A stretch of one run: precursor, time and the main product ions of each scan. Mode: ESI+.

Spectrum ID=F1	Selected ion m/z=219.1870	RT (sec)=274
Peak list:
203.1438  999
204.1477  163
136.9322  159
178.1239  70
119.0482  67
121.1025  65
133.0263  51

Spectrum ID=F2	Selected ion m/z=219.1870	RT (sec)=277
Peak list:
203.1449  999
136.9318  733
119.0500  413
163.0361  324
178.1214  263
121.1020  210
92.0493  128
188.1192  81
131.0848  80
134.9586  80
204.1414  78
137.1311  62
98.9783  61
135.0464  61
118.9218  59
201.1619  57
173.1376  49
82.9792  48
139.9617  48
155.0861  43
165.0742  43
83.0520  41
181.1051  40
93.0633  38
165.0574  36
155.0663  36
163.0970  36
175.1451  34
135.1152  34
140.9624  33
109.0654  32
91.0554  31
159.0569  30

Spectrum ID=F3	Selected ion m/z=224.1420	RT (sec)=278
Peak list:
165.0550  999
93.0705  342
101.9507  239
121.0659  227
79.0543  96
166.0618  87
97.9694  64
119.0508  58
141.9604  57
91.0550  42
138.9705  37
137.9654  36
58.0650  35
122.0683  35

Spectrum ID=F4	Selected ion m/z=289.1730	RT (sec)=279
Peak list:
207.0811  999
125.0027  570
139.0375  235
123.0436  159
125.1093  125
249.0484  102
251.0437  59
147.0459  42
208.0942  37
258.1098  35
207.0007  34
275.1930  33
207.1846  33
271.1099  33
209.0903  32

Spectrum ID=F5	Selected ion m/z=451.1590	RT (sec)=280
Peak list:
147.0450  999
131.0498  720
303.0867  481
287.0909  160
148.0482  122
304.0893  82
132.0531  67

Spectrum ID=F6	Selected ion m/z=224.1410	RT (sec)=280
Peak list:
165.0554  999
93.0700  370
121.0658  335
101.9499  252
180.1734  182
208.1687  146
79.0538  115
97.9687  102
166.0572  100
163.1478  89
198.1888  55
142.9767  54
81.0691  50
138.9703  50
119.0485  50
173.1328  47
95.0854  46
58.0645  45
121.1019  43
137.9661  43
60.0807  42
107.0845  39
122.0665  37
91.0546  35
181.1560  34
209.1723  31

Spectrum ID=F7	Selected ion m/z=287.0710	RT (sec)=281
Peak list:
139.0402  999
249.0491  307
207.0738  242
123.0446  221
169.0532  209
255.0460  199
165.0573  180
167.0366  170
147.0517  156
79.0651  143
125.0040  134
250.2049  131
206.9407  121
280.1636  119
214.8416  114
164.9842  113
70.0707  105
121.0281  105
250.1892  102
170.8217  102
111.0462  100
81.0675  99
274.0997  99
95.0852  95
189.8013  95
223.0587  95
164.0728  92
119.0571  91
259.9780  89
139.9811  87

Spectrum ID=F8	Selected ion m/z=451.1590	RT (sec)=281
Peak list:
147.0447  999
131.0499  732
303.0862  487
287.0923  156
148.0486  135
304.0893  71
132.0528  68

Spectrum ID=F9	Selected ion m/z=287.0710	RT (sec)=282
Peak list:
163.0741  999
139.0434  506
243.1576  453
162.0564  443
139.0337  418
177.0886  277
249.0380  272
123.0452  257
273.0719  244
249.0481  231
225.1134  186
247.0302  185
147.0516  171
181.0381  154
271.2989  149
257.1312  142
134.0558  142
166.9149  134
131.0496  107
165.1251  106
163.0358  102
156.1607  101
179.0748  90
105.0677  88
208.8970  84
201.0627  81
250.2028  81

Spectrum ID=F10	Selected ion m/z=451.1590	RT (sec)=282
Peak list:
147.0445  999
131.0497  751
303.0863  419
287.0917  159
148.0482  81
304.0881  66
132.0529  60
413.2123  34
413.2682  31

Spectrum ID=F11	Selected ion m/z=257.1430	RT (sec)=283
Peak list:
229.1336  999
229.0974  255
228.0892  163
242.1056  141
230.1360  131
212.1065  120
136.9317  88
214.1168  69
201.1379  57
240.1003  50
230.1009  43
200.0948  42
227.0809  33
201.1036  32

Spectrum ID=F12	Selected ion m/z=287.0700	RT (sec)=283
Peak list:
163.0712  999
177.0887  245
139.0407  143
249.0488  120
243.1576  70
164.0773  64
257.1255  57
225.1027  57
163.0392  49
165.9152  49
167.0455  44
91.1225  42
165.0592  39
241.0434  38
159.1197  37
207.1026  33
208.1039  33
207.0809  33
249.0730  33
206.0097  32
273.0612  32
107.0842  32
162.0592  31
151.1122  31
226.1124  30

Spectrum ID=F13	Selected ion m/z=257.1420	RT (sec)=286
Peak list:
230.1181  999
194.0099  859
136.9316  366
202.1233  243
195.0127  200
212.1080  178
229.1313  164
174.1295  133
195.9992  73
196.0128  73
162.0573  63
202.0843  61
134.0598  60
160.0775  55
231.1281  54
174.0918  53
230.1412  52
120.0452  42
229.0823  42
165.0548  41
184.1125  41
188.0744  41
188.1037  37
203.1250  32
240.1069  32
229.1016  31

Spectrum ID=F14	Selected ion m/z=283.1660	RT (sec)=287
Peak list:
177.0860  999
269.1065  188
207.1073  163
123.1219  160
125.0010  130
113.9942  120
222.9641  118
267.1945  112
130.0482  108
200.9861  106
171.1229  101
195.0698  101
200.1105  101
207.0889  99
205.8811  98
190.0952  96
215.0984  86
224.1207  86
203.9335  84
109.1057  84
178.1701  81
239.1169  80
241.0528  77
98.9870  74
204.9121  73
207.8997  71
183.0968  70
241.2370  70
175.9706  68
217.8886  68
212.1116  67
241.1262  67
119.0503  65

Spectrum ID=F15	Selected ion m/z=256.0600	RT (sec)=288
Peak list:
194.0100  999
195.0125  119
196.0063  101
165.9792  49

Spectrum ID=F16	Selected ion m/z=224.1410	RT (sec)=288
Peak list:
165.0553  999
121.0655  284
101.9511  241
93.0714  233
166.0587  97
79.0540  67
97.9675  53
138.9718  42
182.9623  41
141.9568  36
94.0747  33
142.9750  30

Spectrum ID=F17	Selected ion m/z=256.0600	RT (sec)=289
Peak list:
194.0096  999
195.0116  109
196.0058  106
165.9776  45
136.9310  34

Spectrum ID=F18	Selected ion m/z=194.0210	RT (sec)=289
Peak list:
138.0667  999
113.9643  311
135.0450  206
110.0708  110
72.9373  99
139.0698  88
71.9520  70
165.9779  42
164.0707  39
110.9534  33
112.9757  31

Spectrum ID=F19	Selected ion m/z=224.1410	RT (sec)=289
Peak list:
165.0550  999
93.0705  339
121.0649  265
101.9510  249
97.9687  76
166.0607  69
79.0526  62
141.9594  54
58.0653  52
119.0495  43
142.9752  41
122.0702  38

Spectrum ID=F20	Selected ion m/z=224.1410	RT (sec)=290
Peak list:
165.0558  999
93.0700  376
121.0658  321
101.9504  222
166.0585  144
79.0552  102
97.9703  84
137.9673  46
141.9617  42
122.0687  41
138.9719  35
182.9606  33
119.0521  33
91.0549  32

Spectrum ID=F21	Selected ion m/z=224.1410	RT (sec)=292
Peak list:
165.0554  999
93.0707  389
101.9502  280
121.0652  265
166.0573  153
79.0539  121
97.9694  96
94.0735  55
182.9599  51
119.0495  46
58.0662  36
99.9724  33
137.9661  31

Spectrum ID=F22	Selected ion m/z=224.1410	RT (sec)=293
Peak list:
165.0551  999
121.0647  328
101.9505  302
93.0699  300
97.9689  103
166.0591  79
79.0543  62
142.9737  54
141.9580  36
119.0497  35
137.9651  32

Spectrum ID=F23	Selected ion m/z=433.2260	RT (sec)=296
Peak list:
155.0707  999
217.1070  315
173.0818  283
389.1810  269
156.0754  93
261.1345  83
111.0442  79
390.1816  69
218.1095  55
345.1571  33

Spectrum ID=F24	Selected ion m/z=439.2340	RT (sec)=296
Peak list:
413.2078  999
139.0394  755
205.1637  720
215.1805  689
421.3492  675
219.1756  539
381.1829  532
123.0412  525
388.1458  500
204.1782  440
285.1829  430
291.0780  425
392.1107  425
191.1833  411
229.1425  405
421.1359  405
201.1658  400
131.0525  390
245.1873  390
259.2013  380
420.1621  360
261.1870  355
302.2892  350
163.1415  348
205.1975  325
434.0909  310
399.1456  306
241.0919  305

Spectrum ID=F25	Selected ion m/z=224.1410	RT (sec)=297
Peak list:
165.0547  999
93.0704  386
121.0648  366
101.9505  185
166.0593  138
79.0548  68
97.9699  55
119.0487  47
60.0793  45
142.9751  43
182.9625  40
138.9696  36
137.9638  33

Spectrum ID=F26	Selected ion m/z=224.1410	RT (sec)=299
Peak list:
165.0554  999
121.0654  280
93.0709  272
101.9511  202
166.0597  119
79.0539  83
97.9694  54
141.9596  48
137.9669  43
91.0546  37
142.9756  31

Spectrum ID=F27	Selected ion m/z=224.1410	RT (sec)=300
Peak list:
165.0553  999
93.0702  304
121.0656  282
101.9509  239
79.0550  122
166.0598  71
119.0493  51
141.9587  49
97.9689  43
60.0814  35
137.9693  31

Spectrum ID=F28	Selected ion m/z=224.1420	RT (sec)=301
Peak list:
165.0554  999
93.0709  314
121.0646  278
101.9497  248
166.0584  109
97.9698  77
79.0537  53
119.0496  52
141.9604  43
182.9664  38
141.9390  33
137.9629  33
138.9696  31
60.0818  31
142.9775  30

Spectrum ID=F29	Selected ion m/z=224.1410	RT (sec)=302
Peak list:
165.0549  999
121.0653  285
93.0703  283
101.9505  230
142.9771  66
79.0544  61
166.0597  54
97.9697  49
99.9687  44
141.9606  35
58.0645  31
182.9604  31

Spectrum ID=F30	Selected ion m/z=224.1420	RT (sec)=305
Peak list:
165.0553  999
93.0700  367
121.0649  274
101.9507  221
166.0586  109
79.0545  79
119.0495  43
149.0255  42
137.9652  41
142.9781  39
99.9718  38
141.9596  37

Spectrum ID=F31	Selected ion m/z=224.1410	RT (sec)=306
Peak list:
165.0556  999
121.0660  376
93.0703  339
101.9493  219
166.0588  121
79.0552  93
94.0791  70
97.9701  48
119.0486  43
122.0686  38
142.9725  33

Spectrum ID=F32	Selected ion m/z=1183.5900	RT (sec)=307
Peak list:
625.1573  999
626.1671  605
211.0907  273
370.0272  228
151.0444  193
936.0642  157
432.1514  151
243.1428  148
579.1779  133
666.1266  133
953.1559  130
1002.0412  130
1143.2554  130
1157.2937  128
1165.8173  128
910.6371  125
997.4086  125
104.8839  121
1181.3623  119
850.3813  116
501.3648  113
861.1566  113
984.4320  110
471.1518  107
413.9000  104
452.0222  104
965.2194  104
176.1145  101
188.0273  101
309.0962  101
704.4147  101
1077.8485  101
1133.3771  98
1181.4778  98
780.7055  92
1028.8727  92

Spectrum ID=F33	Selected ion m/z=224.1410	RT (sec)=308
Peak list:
165.0551  999
121.0653  372
93.0705  315
101.9503  224
79.0559  112
166.0575  111
142.9759  39
91.0522  37

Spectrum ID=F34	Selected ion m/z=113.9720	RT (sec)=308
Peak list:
77.0398  999
74.0979  816
91.0024  691
113.9682  375
88.0756  316
91.0437  238
58.0625  175

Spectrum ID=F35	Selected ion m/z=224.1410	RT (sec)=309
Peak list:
165.0558  999
93.0706  359
121.0654  330
101.9503  209
79.0550  73
166.0582  71
91.0552  58
119.0498  48
94.0742  37

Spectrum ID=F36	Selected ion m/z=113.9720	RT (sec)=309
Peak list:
77.0378  999
100.9890  730
58.0649  634
72.9363  309
59.0746  264
93.9291  196
86.0475  146
69.0712  135
72.9905  129
89.9319  129
91.0564  123
83.9993  110
108.0584  101

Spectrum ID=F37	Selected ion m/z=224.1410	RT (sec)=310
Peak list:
165.0551  999
93.0704  404
121.0646  312
187.1300  259
101.9502  229
79.0545  75
166.0574  69
142.9780  61
97.9682  52
137.9651  39
91.0568  36
58.0651  31

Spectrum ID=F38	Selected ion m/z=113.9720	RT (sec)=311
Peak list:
91.0573  999
77.0379  718
59.0716  491
58.0656  307
92.9965  294
66.9474  282
88.0264  276
86.1011  221
74.0951  174
75.0288  153
79.0498  135
70.0630  120
74.9358  104
66.9668  98

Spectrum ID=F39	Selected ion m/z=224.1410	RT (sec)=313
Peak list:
165.0561  999
93.0706  395
187.1303  386
121.0664  360
101.9509  251
166.0592  116
195.0015  64
79.0558  61
186.1296  58
97.9711  53
142.9760  42
196.0004  32
137.9652  30

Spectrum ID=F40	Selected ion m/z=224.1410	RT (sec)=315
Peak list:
165.0553  999
93.0698  372
121.0646  342
101.9508  292
166.0594  138
79.0554  82
187.1308  74
97.9683  62
119.0479  41
109.1047  40
142.9766  39
122.0673  34

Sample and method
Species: Camellia sinensis
Material: green tea
Data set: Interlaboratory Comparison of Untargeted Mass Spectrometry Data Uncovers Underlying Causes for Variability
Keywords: natural products, green tea, comparison
